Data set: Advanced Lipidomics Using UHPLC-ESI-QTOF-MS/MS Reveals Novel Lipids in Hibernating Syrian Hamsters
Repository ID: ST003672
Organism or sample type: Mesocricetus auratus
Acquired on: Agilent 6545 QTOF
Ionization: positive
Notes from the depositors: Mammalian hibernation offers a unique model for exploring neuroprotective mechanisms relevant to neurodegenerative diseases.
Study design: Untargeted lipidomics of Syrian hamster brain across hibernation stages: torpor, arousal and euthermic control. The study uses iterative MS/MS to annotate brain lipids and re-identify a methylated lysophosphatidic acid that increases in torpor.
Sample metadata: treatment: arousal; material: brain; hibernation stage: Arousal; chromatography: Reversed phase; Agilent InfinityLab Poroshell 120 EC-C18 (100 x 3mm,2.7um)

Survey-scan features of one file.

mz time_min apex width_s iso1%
382.282 0.97 7.0e2 37 -
417.276 0.97 6.3e2 5 -
279.094 0.99 1.3e3 113 -
458.358 0.99 9.0e2 8 -
130.097 1.00 1.7e3 31 -
511.397 1.00 1.5e3 651 -
180.903 1.00 8.7e2 29 -
325.225 1.00 7.3e2 20 -
202.217 1.00 6.8e2 42 -
460.373 1.00 6.1e2 28 -
659.374 1.02 8.5e2 4 -
430.243 1.04 2.3e3 4 -
326.199 1.04 5.8e2 12 -
174.149 1.04 5.7e2 137 -
228.037 1.04 5.5e2 51 -
139.050 1.04 5.3e2 31 -
158.092 1.05 1.0e3 19 -
147.113 1.05 9.4e2 31 -
180.126 1.05 6.2e2 28 -
263.082 1.07 4.2e3 4 -
305.001 1.07 1.8e3 61 -
252.159 1.07 8.2e2 128 -
281.138 1.09 3.9e3 4 -
135.081 1.09 3.1e3 4 -
176.122 1.09 2.9e3 28 -
460.270 1.09 2.5e3 4 -
453.167 1.09 1.9e3 4 -
548.321 1.09 1.8e3 4 -
574.337 1.09 1.7e3 4 -
397.200 1.09 1.5e3 3 -
560.323 1.09 1.4e3 3 -
488.300 1.09 1.3e3 4 -
544.363 1.09 1.2e3 3 -
511.280 1.09 1.2e3 4 -
516.331 1.09 1.1e3 4 -
437.192 1.09 1.0e3 5 -
107.086 1.09 7.3e2 11 -
115.093 1.09 6.2e2 10 -
106.086 1.09 5.4e2 24 -
225.195 1.12 7.3e2 11 -
130.087 1.14 1.7e3 53 -
327.232 1.15 2.3e3 9 24
599.390 1.15 1.7e3 4 -
228.269 1.15 8.2e2 4 -
367.225 1.17 7.4e2 14 -
383.200 1.17 7.1e2 7 -
478.321 1.19 1.3e3 5 -
319.227 1.19 6.4e2 10 -
214.123 1.20 1.9e3 3 -
157.081 1.20 8.2e2 27 -
202.886 1.20 7.5e2 21 -
277.180 1.20 5.9e2 28 -
343.225 1.22 5.4e2 21 -
272.259 1.24 9.4e2 6 -
122.054 1.24 6.9e2 71 -
401.348 1.25 2.7e3 4 -
383.269 1.25 1.4e3 5 -
287.208 1.25 1.2e3 203 -
240.232 1.25 9.4e2 5 -
354.285 1.25 6.2e2 6 -
303.232 1.27 1.7e3 12 -
176.139 1.27 1.1e3 132 -
189.160 1.27 8.0e2 23 -
327.078 1.27 7.7e2 4 -
401.283 1.27 7.3e2 7 -
327.253 1.29 1.0e3 11 -
445.380 1.29 7.4e2 18 -
386.325 1.29 7.0e2 11 -
191.180 1.29 6.8e2 5 -
350.306 1.29 5.6e2 14 -
230.248 1.30 2.8e3 4 -
223.064 1.30 9.8e2 4 -
352.320 1.30 9.0e2 9 -
285.229 1.32 4.4e3 386 -
294.206 1.32 3.1e3 7 19
221.117 1.32 1.7e3 8 -
335.232 1.32 7.6e2 10 -
428.384 1.34 2.1e3 12 40
250.144 1.34 1.3e3 105 -
403.316 1.34 1.2e3 12 40
446.394 1.34 7.3e2 13 -
444.379 1.35 2.1e3 16 -
226.134 1.35 1.3e3 137 -
495.427 1.35 1.1e3 4 -
366.298 1.35 6.4e2 6 -
400.351 1.35 5.8e2 12 -
400.292 1.37 9.0e2 56 -
370.295 1.37 5.8e2 5 -
431.392 1.37 5.3e2 50 -
240.232 1.39 1.1e3 5 -
368.315 1.39 9.4e2 11 -
297.243 1.39 8.4e2 18 -
355.295 1.39 7.2e2 6 -
426.369 1.40 3.1e3 12 27
442.362 1.40 1.2e3 17 -
279.232 1.40 9.8e2 5 -
270.315 1.42 3.4e3 4 -
124.025 1.42 7.8e2 43 -
414.321 1.44 8.8e2 11 -
157.140 1.45 6.2e2 53 -
